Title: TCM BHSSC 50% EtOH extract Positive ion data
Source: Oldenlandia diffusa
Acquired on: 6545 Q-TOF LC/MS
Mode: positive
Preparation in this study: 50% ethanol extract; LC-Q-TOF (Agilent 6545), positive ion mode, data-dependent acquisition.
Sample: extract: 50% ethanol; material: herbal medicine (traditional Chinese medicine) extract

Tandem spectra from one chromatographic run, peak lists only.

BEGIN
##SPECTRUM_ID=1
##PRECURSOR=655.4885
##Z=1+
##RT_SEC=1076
(655.4866,100)
(475.2155,10)
(375.2481,8)
(177.1585,9)
(147.1346,4)
(147.1176,23)
(125.0960,24)
END

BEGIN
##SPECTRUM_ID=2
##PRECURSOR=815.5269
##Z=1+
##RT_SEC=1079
(815.5203,79)
(785.5198,12)
(728.4779,10)
(639.5109,26)
(639.4760,8)
(635.5824,11)
(599.5464,12)
(535.2842,100)
(491.2886,11)
(387.1618,16)
(266.2469,8)
(263.1824,8)
(199.0210,21)
(111.0781,16)
END

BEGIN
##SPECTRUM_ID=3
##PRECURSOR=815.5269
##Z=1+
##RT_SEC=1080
(815.5309,65)
(639.4930,18)
(631.4844,25)
(535.2863,100)
(517.2863,18)
(491.3101,22)
(476.3542,20)
(313.1743,53)
(261.2399,29)
(249.2170,18)
(245.2273,26)
(175.0715,39)
(153.0878,18)
(139.0730,16)
END

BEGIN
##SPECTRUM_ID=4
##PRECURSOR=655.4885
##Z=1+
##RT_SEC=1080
(655.4937,100)
(471.3737,14)
(363.2245,36)
(317.2087,55)
(293.1369,23)
(290.1966,14)
(245.1548,30)
(239.2035,28)
(207.1347,18)
(207.0999,13)
(161.1339,14)
(149.0948,31)
(136.0495,40)
(125.0960,27)
END

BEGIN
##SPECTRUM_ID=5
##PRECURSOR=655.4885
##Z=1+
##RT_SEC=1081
(655.4909,100)
(413.3746,22)
(373.2318,53)
(317.2096,53)
(291.1875,16)
(269.1044,12)
(154.0928,22)
(122.0585,31)
END

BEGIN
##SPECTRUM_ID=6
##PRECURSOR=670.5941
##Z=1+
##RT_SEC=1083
(670.5969,21)
(652.4625,18)
(590.4557,10)
(446.3815,100)
(374.2405,23)
(277.2121,11)
(266.2447,25)
(266.1578,16)
(192.0694,10)
(179.1734,28)
(171.1155,39)
(169.0850,18)
(116.0625,28)
(109.0985,31)
END

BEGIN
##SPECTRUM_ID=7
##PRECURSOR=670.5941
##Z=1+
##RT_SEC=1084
(670.5942,48)
(634.5514,10)
(624.5523,5)
(446.3818,100)
(268.1356,35)
(180.1342,14)
(171.1004,5)
(167.1038,23)
(155.1046,26)
(139.1092,28)
(119.0839,24)
(111.0797,9)
END

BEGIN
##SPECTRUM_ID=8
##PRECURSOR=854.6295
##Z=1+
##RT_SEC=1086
(854.6280,100)
(547.3550,11)
(456.3841,5)
(364.1822,20)
(347.2578,3)
(276.2000,11)
(249.1470,18)
(229.1973,9)
(193.1249,10)
(149.0934,9)
(111.0817,7)
END

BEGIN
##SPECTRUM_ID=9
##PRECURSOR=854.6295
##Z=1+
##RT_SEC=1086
(854.6283,100)
(692.5698,7)
(674.5823,3)
(597.3007,5)
(411.1678,4)
(409.2208,7)
(386.3521,3)
(177.1621,12)
(167.1089,2)
(151.1475,3)
(135.0826,17)
END

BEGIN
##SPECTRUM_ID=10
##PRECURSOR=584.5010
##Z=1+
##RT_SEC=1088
(539.4005,8)
(386.1686,9)
(306.2806,100)
(304.2617,20)
(236.1972,21)
(135.1170,8)
(124.1158,5)
(108.0888,10)
(107.0848,8)
(105.0687,9)
END

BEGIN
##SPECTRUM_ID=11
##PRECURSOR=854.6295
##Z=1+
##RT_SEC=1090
(854.6285,100)
(593.4516,18)
(412.3248,17)
(386.1618,11)
(267.1571,19)
(143.0852,26)
END

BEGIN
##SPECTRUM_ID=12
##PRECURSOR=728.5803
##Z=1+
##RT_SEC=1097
(656.5111,7)
(534.5214,7)
(300.2892,12)
(296.2987,5)
(267.1740,12)
(263.2557,3)
(262.2550,6)
(236.2391,6)
(224.2417,8)
(219.1356,12)
(165.0945,18)
(102.0922,100)
END
